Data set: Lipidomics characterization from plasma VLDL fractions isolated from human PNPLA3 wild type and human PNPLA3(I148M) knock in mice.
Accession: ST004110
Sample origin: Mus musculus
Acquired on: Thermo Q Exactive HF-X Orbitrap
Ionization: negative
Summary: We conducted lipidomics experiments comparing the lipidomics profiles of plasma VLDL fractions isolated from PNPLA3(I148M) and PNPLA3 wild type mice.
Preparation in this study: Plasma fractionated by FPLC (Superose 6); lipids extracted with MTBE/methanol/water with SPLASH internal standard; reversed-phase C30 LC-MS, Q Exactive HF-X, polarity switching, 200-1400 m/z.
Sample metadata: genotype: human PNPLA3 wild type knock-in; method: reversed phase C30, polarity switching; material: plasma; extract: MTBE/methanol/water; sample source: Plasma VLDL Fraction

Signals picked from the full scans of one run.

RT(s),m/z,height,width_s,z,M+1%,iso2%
749,300.0815,9.0e4,21,-,-,-
749,232.9319,6.9e4,9,-,-,-
750,403.0930,8.9e4,29,-,-,-
750,642.8074,7.4e4,12,-,-,-
750,481.4635,6.1e4,7,-,-,-
751,576.8831,8.0e4,6,-,-,-
753,640.8105,1.1e5,19,-,-,-
753,552.9426,9.6e4,29,-,-,-
753,229.1078,6.2e4,13,-,-,-
753,554.9387,4.7e4,6,-,-,-
754,762.5092,1.7e5,10,-,-,-
754,346.9975,1.0e5,33,-,-,-
754,304.9144,9.9e4,12,-,-,-
755,249.0100,1.8e5,15,-,-,-
755,248.8278,1.3e5,21,-,-,-
755,550.9451,1.2e5,42,-,-,-
755,200.9190,5.7e4,8,-,-,-
756,427.1564,6.8e4,10,-,-,-
756,573.8917,5.2e4,8,-,-,-
757,299.9191,1.0e5,13,-,-,-
757,285.9093,8.7e4,10,-,-,-
757,232.9320,8.0e4,8,-,-,-
758,249.1163,1.0e5,23,-,-,-
758,325.1845,8.2e4,26,-,-,-
758,658.8205,6.4e4,9,-,-,-
758,290.1194,7.9e4,6,-,-,-
759,582.8827,6.7e4,12,-,-,-
760,582.9089,8.5e4,42,-,-,-
760,362.9414,6.6e4,7,-,-,-
760,425.4003,5.7e4,18,-,-,-
760,399.9601,5.4e4,5,-,-,-
761,312.9113,1.6e5,17,-,-,-
761,331.9730,1.3e5,16,-,-,-
761,248.8311,1.2e5,45,-,-,-
761,756.9457,7.7e4,19,-,-,-
761,894.5488,7.6e4,9,-,-,-
761,492.8560,6.1e4,12,-,-,-
762,514.8938,1.0e5,18,-,-,-
762,372.1273,7.7e4,24,-,-,-
763,294.9539,8.4e4,40,-,-,-
764,852.5769,1.9e5,13,1,77,-
764,237.0757,1.0e5,46,-,-,-
764,344.0907,5.8e4,7,-,-,-
765,229.1074,3.9e4,4,-,-,-
766,248.9367,1.5e5,15,-,-,-
766,770.9612,5.9e4,10,-,-,-
766,301.1150,5.4e4,8,-,-,-
766,634.8805,7.5e4,12,-,-,-
766,411.3851,6.2e4,10,-,-,-
766,212.9648,6.0e4,9,-,-,-
767,290.1194,7.1e4,9,-,-,-
768,249.1185,1.1e5,48,-,-,-
768,649.5534,1.0e5,26,-,-,-
768,248.9280,9.1e4,5,-,-,-
768,414.1248,7.7e4,9,-,-,-
768,304.9144,7.4e4,6,-,-,-
769,239.0670,5.7e4,8,-,-,-
770,257.9394,1.9e5,43,-,-,-
770,562.8746,1.8e5,27,-,-,-
770,352.8543,1.5e5,6,-,-,-
770,207.9309,1.2e5,42,-,-,-
770,250.9805,1.0e5,51,-,-,-
770,247.7959,9.8e4,46,-,-,-
770,652.8291,9.1e4,30,-,-,-
771,350.8676,1.3e5,22,-,-,-
771,299.9192,7.4e4,8,-,-,-
771,232.9321,6.3e4,4,-,-,-
771,602.8535,5.3e4,4,-,-,-
772,358.8992,2.0e5,19,-,-,-
772,278.1109,6.3e4,13,-,-,-
773,369.1029,9.1e4,16,-,-,-
773,314.9093,7.7e4,12,-,-,-
774,224.8080,1.5e5,35,-,-,-
774,576.8829,4.9e4,7,-,-,-
774,870.5489,1.4e5,10,1,54,-
774,353.9546,8.6e4,18,-,-,-
774,285.9090,6.7e4,13,-,-,-
774,200.9190,6.4e4,25,-,-,-
775,840.9461,9.1e4,15,-,-,-
775,484.9549,8.4e4,10,-,-,-
775,756.9461,7.3e4,6,-,-,-
775,311.1688,6.6e4,7,-,-,-
776,731.6231,8.1e4,45,-,-,-
776,701.5850,7.3e4,16,-,-,-
776,650.5566,7.0e4,17,-,-,-
777,466.9449,6.7e4,11,-,-,-
777,514.9213,6.3e4,10,-,-,-
778,829.5802,1.7e5,11,-,-,-
779,362.9413,8.2e4,14,-,-,-
779,735.5824,7.3e4,6,-,-,-
779,411.3847,6.5e4,7,-,-,-
780,582.8832,6.1e4,7,-,-,-
780,301.5263,5.3e4,13,-,-,-
781,227.0280,5.3e4,6,-,-,-
781,472.9358,5.5e4,11,-,-,-
782,248.7295,8.5e4,13,-,-,-
782,231.0484,7.0e4,61,-,-,-
782,334.0263,6.3e4,9,-,-,-
783,249.9639,1.2e5,6,-,-,-
783,219.0984,9.4e4,18,-,-,-
783,325.1844,8.9e4,14,-,-,-
784,202.9178,7.7e4,9,-,-,-
785,249.0232,1.3e5,25,-,-,-
785,248.9323,9.6e4,5,-,-,-
787,315.0824,8.0e4,10,-,-,-
787,403.0930,7.8e4,14,-,-,-
787,346.9975,7.6e4,12,-,-,-
787,237.0757,7.3e4,10,-,-,-
788,227.0281,5.2e4,6,-,-,-
788,311.1695,9.3e4,9,-,-,-
789,658.8202,9.2e4,22,-,-,-
789,278.1111,7.3e4,5,-,-,-
789,399.9599,5.4e4,11,-,-,-
790,337.9064,1.1e5,126,-,-,-
792,359.1083,2.1e5,20,-,-,-
793,267.0680,1.4e5,37,-,-,-
793,568.8930,1.4e5,21,-,-,-
793,507.2076,1.2e5,18,-,-,-
793,457.1672,1.0e5,17,-,-,-
793,299.9191,1.0e5,18,-,-,-
793,372.1269,9.7e4,21,-,-,-
793,257.1254,7.2e4,5,-,-,-
793,1063.5370,5.2e4,7,-,-,-
794,244.1137,2.0e5,22,-,-,-
794,538.9267,1.7e5,15,-,-,-
794,797.6922,1.6e5,11,-,-,-
794,249.0232,1.5e5,6,-,-,-
794,640.8102,1.4e5,26,-,-,-
794,253.1448,1.1e5,21,-,-,-
794,508.8943,1.1e5,20,-,-,-
794,458.8948,1.0e5,15,-,-,-
794,540.9234,9.7e4,8,-,-,-
794,466.9450,9.5e4,22,-,-,-
794,948.6042,7.3e4,12,-,-,-
794,301.1148,6.6e4,7,-,-,-
794,587.9072,5.7e4,6,-,-,-
795,299.0978,1.9e5,22,-,-,-
795,550.8803,1.7e5,16,-,-,-
795,787.5775,1.6e5,7,1,38,-
795,582.9095,1.4e5,16,-,-,-
795,656.8233,1.3e5,35,-,-,-
795,414.1247,1.3e5,13,-,-,-
795,770.9617,1.2e5,15,-,-,-
795,399.1503,1.2e5,12,-,-,-
795,300.0815,1.1e5,25,-,-,-
795,500.9065,1.1e5,28,-,-,-
795,209.1542,1.0e5,10,-,-,-
795,486.9522,9.3e4,12,-,-,-
795,995.5514,8.7e4,7,-,-,-
795,798.0158,8.5e4,6,-,-,-
795,504.8785,7.9e4,5,-,-,-
795,244.1067,6.6e4,6,-,-,-
795,301.5274,6.6e4,5,-,-,-
795,508.8696,5.5e4,11,-,-,-
795,506.8972,2.0e5,14,-,-,-
795,737.5845,2.0e5,8,1,59,-
795,538.8612,1.9e5,15,-,-,-
795,927.5640,1.7e5,7,-,-,-
795,885.5513,1.7e5,9,1,53,-
795,554.8741,1.7e5,16,-,-,-
795,536.8643,1.6e5,8,-,-,-
795,484.9549,1.5e5,9,-,-,-
795,688.9585,1.3e5,13,-,-,-
795,514.9215,1.1e5,23,-,-,-
795,556.8714,8.8e4,11,-,-,-
795,586.8378,8.6e4,14,-,-,-
795,460.8925,8.3e4,10,-,-,-
795,554.9392,8.1e4,12,-,-,-
795,453.4317,7.7e4,43,-,-,-
795,855.5643,7.6e4,8,-,-,-
796,880.6177,1.4e5,12,1,60,-
796,455.1517,1.4e5,16,-,-,-
796,355.0873,1.3e5,27,-,-,-
796,472.9365,1.3e5,10,-,-,-
796,726.6449,1.2e5,72,-,-,-
796,456.8980,1.1e5,11,-,-,-
796,522.9106,9.8e4,11,-,-,-
796,480.9607,9.6e4,12,-,-,-
796,772.9593,9.1e4,10,-,-,-
796,483.4426,8.2e4,16,-,-,-
796,795.5930,8.1e4,6,-,-,-
796,472.9109,6.1e4,7,-,-,-
796,600.9197,6.1e4,11,-,-,-
796,470.9136,5.8e4,9,-,-,-
797,470.9391,2.0e5,15,-,-,-
797,372.1140,1.9e5,27,-,-,-
797,608.8465,1.9e5,32,-,-,-
797,369.1031,1.8e5,18,-,-,-
797,814.6001,1.6e5,11,-,-,-
797,443.1513,1.6e5,20,-,-,-
797,224.8104,1.3e5,20,-,-,-
797,290.1194,1.3e5,28,-,-,-
797,455.4114,1.2e5,25,-,-,-
797,793.6303,1.1e5,16,-,-,-
797,864.5872,1.0e5,9,-,-,-
797,492.8562,9.8e4,17,-,-,-
797,397.3687,9.5e4,19,-,-,-
797,777.6350,8.0e4,11,-,-,-
797,797.1807,7.6e4,5,-,-,-
797,1016.5929,6.1e4,11,-,-,-
